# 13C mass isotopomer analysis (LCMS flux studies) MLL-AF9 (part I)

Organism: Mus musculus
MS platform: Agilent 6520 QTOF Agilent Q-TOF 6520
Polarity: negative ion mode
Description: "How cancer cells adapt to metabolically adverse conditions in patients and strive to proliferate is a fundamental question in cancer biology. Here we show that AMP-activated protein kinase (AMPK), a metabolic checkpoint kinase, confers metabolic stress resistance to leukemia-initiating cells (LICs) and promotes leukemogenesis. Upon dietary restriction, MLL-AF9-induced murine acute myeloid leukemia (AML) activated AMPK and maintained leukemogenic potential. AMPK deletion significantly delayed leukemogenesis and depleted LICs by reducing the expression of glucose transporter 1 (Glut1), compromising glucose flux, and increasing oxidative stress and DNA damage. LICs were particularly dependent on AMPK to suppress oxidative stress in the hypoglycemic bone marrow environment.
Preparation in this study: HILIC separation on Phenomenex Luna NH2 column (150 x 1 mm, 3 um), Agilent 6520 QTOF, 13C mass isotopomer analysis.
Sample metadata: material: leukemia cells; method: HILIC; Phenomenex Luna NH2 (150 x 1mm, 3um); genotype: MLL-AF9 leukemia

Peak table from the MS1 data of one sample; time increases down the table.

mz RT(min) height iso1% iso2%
818.489 1.93 4.6e3 68 -
804.603 1.93 4.3e3 50 -
792.571 1.93 4.1e3 - -
674.515 1.93 3.8e3 - -
724.491 1.93 3.5e3 72 -
754.569 1.93 3.4e3 - -
451.328 1.93 3.4e3 - -
552.336 1.93 2.8e3 - -
428.307 1.93 1.6e3 - -
581.359 1.94 1.3e3 - -
461.183 1.94 1.3e3 - -
600.520 1.96 4.9e3 - -
778.578 1.96 4.6e3 48 -
401.324 1.96 3.9e3 - -
873.696 1.96 2.4e3 - -
725.509 1.96 2.1e3 - -
489.345 1.96 1.8e3 - -
770.579 1.96 1.7e3 - -
462.348 1.96 1.2e3 - -
830.623 1.98 5.5e3 58 44
794.558 1.98 3.0e3 - -
475.364 1.98 2.7e3 - -
492.357 1.98 2.5e3 - -
429.316 1.98 1.7e3 - -
336.325 1.98 1.6e3 - -
533.396 1.99 5.5e3 54 -
435.289 1.99 5.1e3 - -
871.686 1.99 3.7e3 - -
793.307 1.99 3.6e3 61 38
539.321 1.99 3.3e3 - -
729.422 1.99 3.3e3 66 27
477.366 1.99 2.8e3 - -
717.601 1.99 2.7e3 - -
793.575 1.99 2.4e3 - -
756.576 1.99 2.3e3 - -
872.666 1.99 2.2e3 - -
303.232 1.99 1.9e3 - -
874.680 1.99 1.8e3 - -
623.572 1.99 1.8e3 - -
808.626 2.01 4.5e3 44 -
311.293 2.01 3.8e3 - -
730.567 2.01 3.2e3 47 -
765.398 2.01 2.8e3 60 58
574.493 2.01 2.3e3 - -
253.215 2.01 2.2e3 - -
868.685 2.01 2.2e3 - -
509.358 2.01 2.0e3 - -
614.361 2.01 1.7e3 - -
785.666 2.01 1.5e3 - -
665.299 2.01 1.3e3 - -
690.633 2.02 6.2e3 - -
780.570 2.02 4.4e3 50 -
796.567 2.02 4.2e3 - -
575.447 2.02 4.0e3 - -
711.454 2.02 3.7e3 59 -
810.679 2.02 3.5e3 48 25
825.593 2.02 2.1e3 - -
479.361 2.02 1.9e3 - -
577.445 2.02 1.9e3 - -
795.591 2.02 1.7e3 - -
438.301 2.02 1.5e3 - -
697.570 2.02 1.3e3 - -
858.627 2.02 1.3e3 - -
405.306 2.04 5.5e3 - -
281.247 2.04 5.2e3 23 -
411.256 2.04 4.1e3 - -
501.414 2.04 1.9e3 - -
487.395 2.04 1.4e3 - -
623.403 2.04 1.4e3 - -
861.648 2.04 1.3e3 - -
525.143 2.04 1.2e3 - -
687.404 2.06 6.1e3 46 -
289.085 2.06 4.0e3 25 -
757.608 2.06 3.5e3 50 -
709.648 2.06 3.5e3 - -
834.619 2.06 2.6e3 59 57
711.615 2.06 1.8e3 - -
817.615 2.06 1.5e3 - -
569.368 2.06 1.3e3 - -
862.652 2.07 2.2e3 74 69
608.544 2.07 1.8e3 49 -
612.554 2.07 1.2e3 - -
379.266 2.09 5.3e3 24 50
791.600 2.09 3.8e3 - -
116.928 2.09 3.3e3 - -
850.656 2.09 3.1e3 64 -
566.549 2.09 2.6e3 49 -
797.566 2.09 2.5e3 - -
377.296 2.09 2.4e3 - -
648.627 2.09 2.2e3 - -
392.279 2.09 1.9e3 - -
515.425 2.09 1.8e3 - -
770.619 2.09 1.8e3 - -
773.626 2.09 1.6e3 - -
714.599 2.09 1.6e3 - -
649.632 2.09 1.5e3 - -
860.637 2.09 1.4e3 - -
351.258 2.09 1.3e3 - -
619.473 2.09 1.3e3 - -
775.615 2.09 1.2e3 - -
